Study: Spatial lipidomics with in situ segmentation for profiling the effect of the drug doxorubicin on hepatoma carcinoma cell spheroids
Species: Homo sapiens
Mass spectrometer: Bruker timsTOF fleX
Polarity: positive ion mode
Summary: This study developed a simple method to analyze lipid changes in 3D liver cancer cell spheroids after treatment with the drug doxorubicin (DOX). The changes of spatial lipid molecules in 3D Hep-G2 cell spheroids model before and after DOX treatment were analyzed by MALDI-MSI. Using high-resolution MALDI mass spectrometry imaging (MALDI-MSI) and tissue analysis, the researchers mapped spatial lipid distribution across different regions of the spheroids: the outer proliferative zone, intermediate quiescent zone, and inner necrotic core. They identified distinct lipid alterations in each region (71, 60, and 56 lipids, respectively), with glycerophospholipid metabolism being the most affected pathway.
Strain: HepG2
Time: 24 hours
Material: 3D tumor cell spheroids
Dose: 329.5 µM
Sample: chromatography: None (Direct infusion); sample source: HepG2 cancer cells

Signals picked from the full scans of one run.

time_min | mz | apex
1.46 | 344.964 | 3.6e4
1.46 | 273.035 | 3.4e4
1.47 | 496.715 | 6.7e4
1.47 | 382.820 | 5.6e4
1.47 | 381.812 | 3.4e4
1.48 | 361.967 | 7.3e4
1.48 | 273.035 | 2.9e4
1.49 | 273.035 | 2.8e4
1.51 | 361.967 | 1.4e5
1.51 | 344.964 | 5.1e4
1.51 | 273.035 | 5.4e4
1.53 | 361.967 | 1.2e5
1.53 | 344.964 | 4.2e4
1.53 | 273.035 | 5.6e4
1.54 | 361.967 | 1.1e5
1.54 | 273.035 | 5.3e4
1.54 | 362.973 | 4.6e4
1.54 | 344.964 | 4.2e4
1.55 | 496.715 | 7.2e4
1.55 | 382.820 | 5.6e4
1.55 | 381.812 | 3.0e4
1.56 | 361.967 | 7.2e4
1.56 | 362.973 | 3.0e4
1.56 | 344.964 | 2.7e4
1.57 | 496.715 | 6.1e4
1.57 | 382.820 | 5.1e4
1.57 | 381.813 | 3.2e4
1.57 | 361.967 | 7.5e4
1.57 | 273.035 | 3.7e4
1.59 | 361.967 | 4.7e4
1.60 | 361.967 | 3.9e4
1.61 | 361.967 | 4.4e4
1.63 | 273.035 | 3.0e4
1.64 | 361.967 | 1.1e5
1.64 | 344.964 | 4.4e4
1.65 | 273.035 | 3.1e4
1.65 | 361.967 | 9.5e4
1.65 | 344.964 | 3.6e4
1.66 | 273.035 | 4.4e4
1.66 | 361.967 | 9.3e4
